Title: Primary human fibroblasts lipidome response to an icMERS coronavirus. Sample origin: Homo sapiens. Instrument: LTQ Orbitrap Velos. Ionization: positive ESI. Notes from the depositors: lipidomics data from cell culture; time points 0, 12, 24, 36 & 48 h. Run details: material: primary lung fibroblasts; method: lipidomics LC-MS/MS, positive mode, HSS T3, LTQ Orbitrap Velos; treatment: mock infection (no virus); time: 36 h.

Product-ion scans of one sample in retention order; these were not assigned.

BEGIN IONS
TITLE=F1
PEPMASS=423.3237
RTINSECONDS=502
377.2632 20
378.2653 100
423.3236 6
END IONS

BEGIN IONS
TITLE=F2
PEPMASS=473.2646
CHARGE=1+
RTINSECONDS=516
102.1141 22
108.9803 14
123.0825 16
185.1579 15
197.8089 12
265.2181 14
277.1803 20
279.1469 12
303.3139 13
315.3154 14
325.2898 37
341.3096 16
346.3106 14
357.2440 13
371.4543 38
382.7324 12
388.3146 20
391.4092 32
392.4410 13
397.2194 24
401.8947 14
410.4214 39
412.3422 20
413.2754 73
415.4304 43
417.3901 53
425.4346 85
426.3946 44
428.4419 45
429.1383 21
435.1698 20
438.4573 14
441.0867 51
443.3480 11
455.3895 100
456.1978 43
END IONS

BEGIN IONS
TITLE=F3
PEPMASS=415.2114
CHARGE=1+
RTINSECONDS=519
90.9997 3
109.0009 1
117.0188 1
118.9774 100
127.0190 5
132.9537 6
144.9867 2
151.0672 2
201.0835 5
215.0717 2
247.1381 3
251.1961 1
259.1317 2
277.0552 6
279.0951 3
295.1040 25
311.0687 2
329.1453 11
343.1960 3
397.2823 6
END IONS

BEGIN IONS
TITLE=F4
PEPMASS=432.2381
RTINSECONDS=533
105.0865 2
155.1072 2
163.1356 2
167.1525 2
191.0058 2
209.1313 2
210.9900 5
224.0513 2
227.2116 2
234.9282 2
251.1675 2
265.2347 14
267.2403 16
279.2629 3
289.1767 2
299.2830 2
306.6859 2
319.0515 6
320.9788 21
323.0048 15
341.2732 2
345.0746 2
347.0283 2
348.0379 2
358.2159 2
369.3090 5
372.4531 4
374.3419 5
378.4520 2
387.2920 57
388.1826 3
389.0682 2
396.2427 2
397.3129 2
414.2751 19
415.3866 100
END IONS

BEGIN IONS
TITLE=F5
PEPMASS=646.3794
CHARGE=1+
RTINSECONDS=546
201.0542 6
329.1701 3
383.3459 1
401.2734 14
511.3094 3
529.3416 20
583.4183 4
600.7564 6
601.4396 100
END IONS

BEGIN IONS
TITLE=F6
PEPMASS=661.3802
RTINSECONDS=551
136.0411 11
173.1824 11
225.1821 10
266.2266 14
285.2534 16
320.9383 30
327.3517 27
369.1396 18
378.3501 12
385.2564 10
421.0552 19
424.3169 17
465.2845 15
491.3609 19
505.6721 29
521.6239 16
541.2570 12
547.7767 29
561.3476 25
570.0150 10
571.5834 29
576.2356 56
577.2557 25
580.3303 10
601.4717 28
602.4756 54
603.3249 23
617.2106 29
626.6023 26
631.2560 15
643.5048 80
644.4000 100
645.0803 15
646.0859 15
647.0558 53
653.1680 19
END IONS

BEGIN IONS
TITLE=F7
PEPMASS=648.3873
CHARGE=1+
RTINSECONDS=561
201.0983 3
202.1178 2
203.0907 2
330.4007 1
373.2331 1
401.2608 3
402.3580 6
403.2243 7
513.3863 1
529.3419 2
530.3257 6
531.3337 15
559.4077 4
567.3694 1
585.3745 4
602.4312 18
603.3997 100
604.1847 1
613.3939 28
631.6119 2
END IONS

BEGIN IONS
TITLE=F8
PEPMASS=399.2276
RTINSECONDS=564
97.9590 13
129.0552 16
175.8067 11
280.8739 11
289.7587 10
309.1704 10
340.8763 15
363.1566 100
END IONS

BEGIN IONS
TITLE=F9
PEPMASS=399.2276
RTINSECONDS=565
114.0531 1
129.0398 2
153.0905 1
159.0700 1
167.1337 1
184.2028 1
185.1047 1
197.1435 2
253.0843 2
255.1727 11
256.1066 1
263.1646 2
273.2396 4
293.3568 1
297.3159 1
299.2466 10
307.2292 2
314.1516 1
325.2090 2
331.2809 1
336.3618 3
339.2155 6
340.3001 2
341.2631 2
343.3469 2
353.3430 3
354.2641 6
355.2766 4
357.1475 1
363.2204 100
364.2101 21
365.3639 1
379.3506 2
381.3286 17
382.3748 3
383.4416 1
END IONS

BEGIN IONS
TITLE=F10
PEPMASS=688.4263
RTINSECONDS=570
195.0774 12
239.1658 12
302.1587 8
313.3275 15
316.2599 11
331.2537 11
339.3220 9
347.7419 15
348.4053 15
359.1535 7
387.8131 25
405.7148 14
450.4338 10
456.0890 8
503.4471 12
527.4548 19
529.3369 16
560.3636 11
567.3203 9
569.1952 12
572.1749 13
573.1380 8
601.4348 100
603.4178 18
613.8409 7
625.7747 25
631.3901 26
633.2853 6
644.3008 13
646.1304 12
652.4305 6
662.0763 7
666.2185 12
670.0410 7
670.7975 67
671.5803 40
END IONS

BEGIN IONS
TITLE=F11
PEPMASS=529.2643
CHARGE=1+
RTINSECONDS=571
201.0272 17
290.0564 1
311.2334 5
329.1194 22
347.2473 2
383.3286 3
401.2491 100
409.2718 1
419.2802 6
429.3533 2
457.3139 1
485.2480 3
510.2865 2
511.2910 33
512.3182 3
END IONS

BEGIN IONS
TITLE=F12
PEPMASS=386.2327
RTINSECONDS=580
150.1126 17
168.9881 10
195.1730 6
203.0836 6
214.2578 6
240.2397 10
241.1690 9
249.0776 9
258.2391 6
266.3006 5
267.1674 7
274.1787 7
281.1958 7
297.1986 8
302.3022 9
304.1157 8
309.3853 10
314.0500 6
322.0796 8
323.2137 36
326.2872 6
327.2215 8
330.3367 14
331.2098 39
341.3406 49
342.1679 22
343.0941 8
345.2990 5
349.1139 10
350.3750 18
351.2829 7
354.2246 27
367.7364 33
368.4415 100
369.2524 49
377.2680 6
END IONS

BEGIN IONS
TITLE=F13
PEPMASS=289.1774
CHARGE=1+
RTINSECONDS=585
98.9877 1
106.0860 21
107.0893 5
119.0385 1
125.0963 1
135.0795 1
149.0597 6
150.8676 1
163.1099 1
167.1046 1
183.2156 1
183.8561 1
187.1088 1
191.1070 2
205.1222 1
227.2004 13
228.2043 5
243.1749 2
243.2106 3
271.1300 1
271.1696 2
271.2055 2
289.1775 100
END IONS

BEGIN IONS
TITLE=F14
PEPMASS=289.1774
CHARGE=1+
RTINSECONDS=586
88.0954 7
97.0535 3
106.1073 54
107.0247 20
127.1277 3
128.9425 9
135.0318 5
149.0932 9
151.0825 3
159.1218 3
161.1017 6
163.1323 5
165.1034 4
167.1256 3
175.1921 5
184.1147 3
189.1700 5
201.0320 12
203.2153 3
205.0222 11
215.1571 10
217.2222 8
219.0811 6
227.2469 22
229.1328 13
229.9775 3
231.2939 13
233.1696 10
243.1509 48
243.8935 7
245.0053 11
247.2336 5
253.1036 7
261.1872 24
271.2217 100
272.2412 5
END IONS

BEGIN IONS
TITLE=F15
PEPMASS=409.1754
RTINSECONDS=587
123.1669 4
138.9728 4
140.0312 4
153.0775 9
185.1666 12
197.1806 4
200.1856 5
210.2502 7
237.2448 6
243.2742 4
247.2596 8
248.2982 5
252.0910 4
265.2755 4
280.3367 6
287.3015 5
289.2092 6
293.2443 5
296.2301 7
307.3165 5
308.3248 8
311.2960 6
319.3910 4
320.3652 5
324.0601 6
335.3349 6
336.1883 6
345.3674 7
349.3956 21
351.2830 5
363.4406 14
364.3658 20
373.4609 12
374.3127 19
391.2496 100
392.4094 69
END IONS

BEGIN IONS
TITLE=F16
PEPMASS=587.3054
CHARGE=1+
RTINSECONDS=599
128.9759 3
164.9598 2
183.1103 7
187.0118 29
201.0492 62
201.9467 2
209.0265 2
241.1982 14
255.1904 10
299.1559 2
311.2260 4
317.2834 2
329.1721 2
370.3325 2
375.1795 2
387.2102 100
388.0074 2
400.2000 2
401.3229 8
418.1228 7
419.2172 7
434.6900 4
441.3297 54
467.2723 2
488.3912 2
502.1917 2
515.2828 30
527.2505 3
529.3723 9
543.3105 3
552.2712 3
569.2433 13
570.4225 5
571.5711 3
572.4403 24
578.4878 4
END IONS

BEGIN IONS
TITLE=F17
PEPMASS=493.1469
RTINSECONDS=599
91.9526 1
107.0488 1
128.9536 3
135.0804 30
161.0970 1
173.0959 4
191.1072 1
204.9512 2
207.9570 1
209.1171 16
265.2815 1
311.1257 2
325.1795 9
339.2888 1
364.1847 1
471.2241 1
493.1466 100
END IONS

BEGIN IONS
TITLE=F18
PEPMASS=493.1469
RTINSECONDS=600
107.0975 4
118.1049 7
135.0753 65
159.1066 15
161.0452 4
191.2343 9
207.1177 24
209.1395 74
265.1926 5
280.9830 7
305.1645 4
307.1969 7
311.2811 5
325.2262 100
327.3073 32
338.3588 5
339.2454 4
357.2556 3
363.3088 6
380.3983 6
391.2535 12
392.4596 6
403.3434 4
431.3760 5
433.3127 15
434.2243 3
435.2131 17
448.7061 9
456.6781 3
457.3884 10
458.1301 4
467.2680 4
474.8993 15
475.5244 23
476.2465 10
484.3027 13
END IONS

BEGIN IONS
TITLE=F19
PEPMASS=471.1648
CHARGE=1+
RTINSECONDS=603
148.9739 2
193.0171 55
194.0079 3
199.0491 13
217.0271 3
237.0368 1
243.2323 1
261.0853 10
383.1590 2
385.1535 100
386.1465 8
402.4962 5
403.1338 49
404.1658 2
413.3799 2
426.3791 1
427.2118 14
428.2417 2
435.2385 6
453.3406 7
462.1101 1
END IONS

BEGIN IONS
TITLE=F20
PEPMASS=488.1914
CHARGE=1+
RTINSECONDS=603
91.0098 5
111.0526 6
147.8148 5
149.0221 7
162.1002 6
166.0855 13
173.8999 6
193.0496 59
199.0757 12
217.0871 14
222.0901 6
261.1117 17
340.1454 11
353.2105 5
359.7781 6
375.1502 38
385.0907 20
403.1015 85
427.1399 16
470.2209 13
471.1643 100
END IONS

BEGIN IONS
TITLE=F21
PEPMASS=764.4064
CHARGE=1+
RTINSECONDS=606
241.1057 2
255.1661 1
287.0902 13
301.1748 68
315.1640 16
387.2920 1
441.3670 1
487.2966 65
501.3242 92
578.8266 1
579.6578 4
615.4576 3
629.3635 11
679.1534 1
687.4278 100
688.4005 1
746.5518 2
747.4698 19
748.0977 1
END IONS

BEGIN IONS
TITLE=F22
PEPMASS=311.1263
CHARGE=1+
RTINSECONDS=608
105.0338 2
128.9538 3
142.9386 89
195.1373 1
202.9197 1
233.0590 2
252.2085 2
253.8914 2
311.1264 100
END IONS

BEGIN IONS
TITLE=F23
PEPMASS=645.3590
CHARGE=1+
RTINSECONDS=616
199.2025 20
238.1714 17
245.1017 9
252.2205 9
262.2673 11
273.7911 21
311.2401 13
323.2071 15
324.2748 13
357.4010 20
371.1875 11
419.2126 14
422.4276 11
425.4498 11
428.9512 10
488.5181 8
497.3008 14
500.4765 8
525.1940 9
526.3668 25
534.5314 16
540.7260 12
560.2907 11
570.0159 16
572.5443 10
583.2485 16
587.1378 15
588.1032 19
601.7100 100
602.6605 55
613.8043 10
619.4593 9
627.4313 53
628.4620 85
636.1483 15
639.1844 33
END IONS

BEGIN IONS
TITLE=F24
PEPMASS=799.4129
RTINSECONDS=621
207.9325 9
409.3043 14
413.2256 33
499.3109 8
541.3915 13
589.7241 10
591.8121 21
612.5167 9
614.6761 14
618.0200 11
625.5065 11
630.6046 19
635.1273 12
643.8719 10
665.6409 16
669.5287 11
686.1737 19
697.8229 13
701.1527 13
710.3412 18
711.7684 24
712.8425 8
714.2671 12
717.4894 10
736.5243 10
739.1986 35
741.4138 100
745.5083 10
748.2043 10
755.3926 18
756.1042 16
760.9283 12
764.0217 10
764.8122 26
775.0323 9
781.4822 29
END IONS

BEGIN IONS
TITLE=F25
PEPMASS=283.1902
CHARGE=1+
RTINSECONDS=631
95.0852 26
107.0852 17
109.1010 53
121.1010 21
123.1168 41
135.0805 21
135.1169 15
137.0961 13
139.0754 25
149.0961 22
149.1320 13
151.1481 21
153.0909 33
157.0496 15
163.1480 62
165.1637 100
167.1067 15
173.1327 12
177.0910 14
177.1639 11
181.0858 31
181.1586 21
187.1481 17
191.1430 33
195.1013 29
195.1382 17
205.1588 58
207.1377 14
209.1169 13
209.1535 98
227.0834 18
233.1536 51
247.1683 13
251.1643 31
265.1788 17
283.1884 86
END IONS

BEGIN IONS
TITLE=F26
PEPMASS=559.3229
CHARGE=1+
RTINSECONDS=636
187.0950 13
195.0299 5
227.2158 11
258.1693 5
269.1234 11
295.1740 4
311.1190 9
329.2210 5
343.2540 4
407.4225 5
420.0754 4
421.4175 100
423.3524 5
441.3787 5
457.5177 5
460.6617 7
469.0957 6
473.3963 5
483.3596 10
485.3724 12
487.3539 5
499.4131 9
500.1081 6
501.3238 23
513.7973 7
514.8353 12
516.1412 11
523.4188 12
524.1409 12
525.3322 4
537.7802 8
541.4237 60
542.4363 44
548.4677 12
550.4828 10
551.4807 9
END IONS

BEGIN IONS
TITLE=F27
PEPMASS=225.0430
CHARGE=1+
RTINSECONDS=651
105.0334 34
108.9043 6
109.1008 4
111.1129 2
123.0804 3
123.1170 3
131.0394 2
149.1330 2
151.1458 3
159.1257 2
165.0544 8
165.0677 2
166.9573 100
183.1098 2
184.9684 6
197.0959 8
207.1126 6
207.1737 6
209.0286 55
211.0080 18
END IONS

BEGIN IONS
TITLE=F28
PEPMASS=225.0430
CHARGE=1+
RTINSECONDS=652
70.9661 3
97.1053 6
105.0479 8
109.0778 4
111.1166 3
121.1237 2
123.1003 18
124.1436 1
125.1145 10
127.1303 3
137.0357 2
141.1316 2
143.1208 4
149.1239 11
151.1420 5
153.1873 4
155.1517 5
163.1272 3
165.1129 6
167.2016 9
169.0735 2
179.2141 17
183.1895 3
189.1902 21
190.1638 1
197.2518 4
207.1856 100
208.1497 6
209.0116 64
211.0210 20
214.0052 3
END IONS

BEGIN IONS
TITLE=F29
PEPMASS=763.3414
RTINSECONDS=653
225.0453 5
243.1364 4
326.1436 4
393.8376 4
404.9868 4
433.2109 5
531.2728 4
563.4570 4
577.8903 6
578.6676 100
611.1356 7
615.8073 5
625.3047 5
634.2841 5
637.5281 3
644.0496 6
653.3283 8
665.7164 5
678.0945 11
679.2878 4
691.7542 15
701.3485 13
702.7022 10
703.3981 9
704.1165 6
711.0744 7
719.1656 18
721.5110 6
728.5853 7
732.1409 6
737.0082 8
745.4069 23
746.3845 17
747.0720 10
754.0898 14
755.1467 35
END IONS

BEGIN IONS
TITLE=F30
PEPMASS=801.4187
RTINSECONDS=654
285.1079 21
311.2656 16
388.8804 19
401.2748 25
439.1881 12
502.4063 14
511.3542 22
548.4129 16
561.5073 15
577.0986 15
595.4615 25
600.2094 12
601.3424 13
608.3680 19
615.6918 15
645.4368 22
653.4031 11
655.5501 20
677.4107 10
686.3079 15
699.5694 10
701.2974 11
706.4299 18
714.4580 16
716.2176 25
729.3475 67
742.5983 59
743.6700 60
744.3757 18
757.2276 78
764.7241 10
766.8401 19
769.4995 24
770.8331 22
783.2980 100
784.3342 42
END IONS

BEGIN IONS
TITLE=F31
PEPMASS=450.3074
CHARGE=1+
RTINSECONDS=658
165.9854 1
176.0889 1
191.1945 2
241.0507 2
263.2254 1
270.1931 1
283.2620 2
284.1170 1
301.3770 1
311.1427 1
312.8062 1
320.3274 2
336.3547 1
363.2010 1
365.0868 4
366.1858 3
372.3839 1
387.3686 1
390.3378 1
392.2956 100
393.1097 3
405.3931 14
406.2271 3
407.2120 3
415.4427 1
418.3476 2
425.1836 2
432.5191 11
433.7651 2
END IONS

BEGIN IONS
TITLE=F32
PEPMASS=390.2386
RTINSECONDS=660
223.1944 3
306.2365 100
307.1917 16
362.3131 6
372.3338 7
373.3328 1
END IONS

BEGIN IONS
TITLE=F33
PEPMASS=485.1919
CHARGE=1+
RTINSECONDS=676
163.0359 2
177.0496 2
191.0750 8
205.1616 2
235.0803 2
267.1436 4
279.3312 2
317.2422 2
319.0677 13
329.1527 3
355.2574 3
362.0655 3
369.2666 2
383.2014 5
384.8983 4
386.1917 2
400.3326 6
401.4551 3
409.1153 2
410.7919 3
411.4083 2
421.3174 3
422.4129 2
425.2732 7
427.2804 9
429.2695 4
438.2212 3
440.3183 7
441.0799 4
442.1616 3
450.4178 5
451.4690 2
465.2222 4
467.1440 33
468.4256 29
476.9657 100
END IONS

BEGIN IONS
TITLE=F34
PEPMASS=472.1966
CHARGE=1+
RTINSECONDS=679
160.1019 4
165.0805 4
184.9782 6
197.0198 6
227.1335 13
233.2828 5
241.1615 15
253.2346 8
295.2198 5
311.1640 4
329.2000 17
337.2464 5
342.0003 5
371.1570 5
373.2333 18
385.2015 24
386.1971 100
387.2048 18
393.8471 5
408.7010 13
409.3753 18
412.2489 12
413.3193 6
414.3214 11
421.4942 8
426.7654 5
427.4498 24
437.2387 6
439.3892 6
440.3989 9
442.7523 6
453.8057 8
454.5398 39
455.3356 43
457.5107 4
463.9387 8
END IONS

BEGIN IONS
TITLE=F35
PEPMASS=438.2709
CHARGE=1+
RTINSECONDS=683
95.0985 4
116.1254 4
128.9535 13
172.8635 4
247.2140 3
308.1964 31
309.2003 70
338.2362 5
343.7703 4
374.2392 4
375.2471 49
392.2535 8
393.2572 100
END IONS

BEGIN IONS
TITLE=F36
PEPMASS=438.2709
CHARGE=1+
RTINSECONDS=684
298.2285 2
353.1364 1
375.2289 2
392.3943 15
393.3036 100
420.4931 5
421.3059 61
423.2591 1
END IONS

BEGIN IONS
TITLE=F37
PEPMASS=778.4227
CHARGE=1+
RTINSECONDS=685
182.9909 1
241.2132 1
255.2352 5
301.1439 32
301.7578 1
315.2030 38
441.3400 1
443.3668 1
501.3276 100
515.3677 40
592.7070 1
593.7256 3
622.6746 1
629.5054 11
641.5272 1
643.4864 5
701.4556 97
760.2905 4
761.4751 12
END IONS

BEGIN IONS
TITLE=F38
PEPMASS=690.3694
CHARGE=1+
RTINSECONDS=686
187.0202 7
201.1237 1
241.0900 28
255.1818 1
273.2217 2
287.1686 50
373.2295 19
401.3313 1
427.3087 44
473.3270 100
491.3411 1
501.3345 19
529.3757 3
555.4128 10
559.3674 13
600.8706 2
601.5050 31
613.4267 46
618.5816 2
619.3873 16
655.5303 6
672.4022 7
673.4528 39
END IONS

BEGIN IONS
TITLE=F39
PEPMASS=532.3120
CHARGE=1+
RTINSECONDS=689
114.9694 14
183.0307 4
201.0272 7
255.0993 58
315.1342 69
401.3275 10
443.3682 5
447.0716 2
448.1936 1
455.2769 73
461.1855 33
487.2363 2
513.2866 2
514.2665 6
515.2776 100
532.3141 2
END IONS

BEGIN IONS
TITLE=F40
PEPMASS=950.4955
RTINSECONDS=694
241.0612 1
255.2609 1
287.1731 17
301.1335 37
315.1997 3
387.3769 1
427.2708 2
429.3265 2
441.3060 1
473.2947 6
487.2880 63
501.2707 25
501.9111 1
515.4307 3
573.2231 1
615.3404 3
629.4625 2
673.3981 42
674.6741 1
687.4213 100
715.4946 1
792.4346 1
801.4080 4
815.4836 16
873.5025 83
906.4377 2
915.6953 2
933.4298 12
END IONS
